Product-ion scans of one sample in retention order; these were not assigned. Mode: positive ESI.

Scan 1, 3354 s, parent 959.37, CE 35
927.0132  5488; 902.1137  645; 899.9123  10000; 896.8843  621
862.9335  718; 833.0154  679; 832.3305  635; 820.8441  630
813.4865  2430; 768.6082  739; 746.7454  1725; 737.8928  1863
674.3043  793; 580.3251  725

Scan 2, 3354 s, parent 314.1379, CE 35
177.0135  10000; 145.0298  676

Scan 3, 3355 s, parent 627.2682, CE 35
609.3349  203; 489.2156  171; 314.2111  10000; 177.1086  269

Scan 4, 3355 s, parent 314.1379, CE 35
305.7435  120; 256.2039  104; 177.9627  4426; 177.0102  10000
146.0520  220; 145.0080  673

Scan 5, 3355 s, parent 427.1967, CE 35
417.3548  1875; 413.4102  406; 409.1716  3308; 405.3814  452
391.1844  420; 355.2737  543; 353.2596  695; 339.3771  533
315.3011  491; 314.2527  10000; 311.2720  374; 294.9639  772
269.3349  435; 255.1779  739

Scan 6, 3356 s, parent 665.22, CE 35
648.1238  5127; 647.0106  3943; 633.3378  2150; 632.3911  4385
605.5595  1816; 603.5482  4087; 595.5767  1752; 576.7858  3149
536.3804  1892; 512.2125  2203; 458.3211  2142; 379.1950  2749
352.0773  10000; 330.3264  1929

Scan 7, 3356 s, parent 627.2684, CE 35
489.2034  185; 462.1702  109; 314.1819  10000

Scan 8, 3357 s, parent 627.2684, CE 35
611.4223  797; 610.2653  5884; 609.1506  1334; 583.3721  603
582.3254  2739; 581.3007  428; 491.3666  1090; 473.3589  6543
472.7276  691; 402.3089  10000; 360.3253  766; 315.2880  1488
314.2274  4595; 227.1319  363

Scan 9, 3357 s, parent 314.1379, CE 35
305.7917  108; 279.1745  117; 177.9853  3291; 176.9998  10000
145.9910  187; 145.0056  575

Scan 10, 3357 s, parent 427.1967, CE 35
417.7547  398; 409.2144  1914; 408.2030  1382; 390.4709  418
381.1725  1486; 333.3280  464; 315.2971  542; 314.2231  10000
285.0432  333; 268.9630  867; 222.9688  399; 211.1975  315
210.1147  439; 200.1198  581

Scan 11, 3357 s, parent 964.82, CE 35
947.2480  1819; 936.6168  10000; 920.1732  5010; 884.4813  1803
883.7830  2026; 868.4532  1926; 859.6624  1245; 858.5920  1166
835.0200  764; 834.3046  5640; 816.9166  3428; 672.4118  988
657.2975  1032; 311.3557  867

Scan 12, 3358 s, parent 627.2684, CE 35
609.2252  194; 608.3174  158; 489.2293  138; 314.1694  10000
177.0076  300

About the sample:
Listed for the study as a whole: food metagenome, blank sample
Acquired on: LTQ-FT (Thermo Fisher Scientific)
Sample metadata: food: Pork sausage Vienna; organism: food metagenome
Data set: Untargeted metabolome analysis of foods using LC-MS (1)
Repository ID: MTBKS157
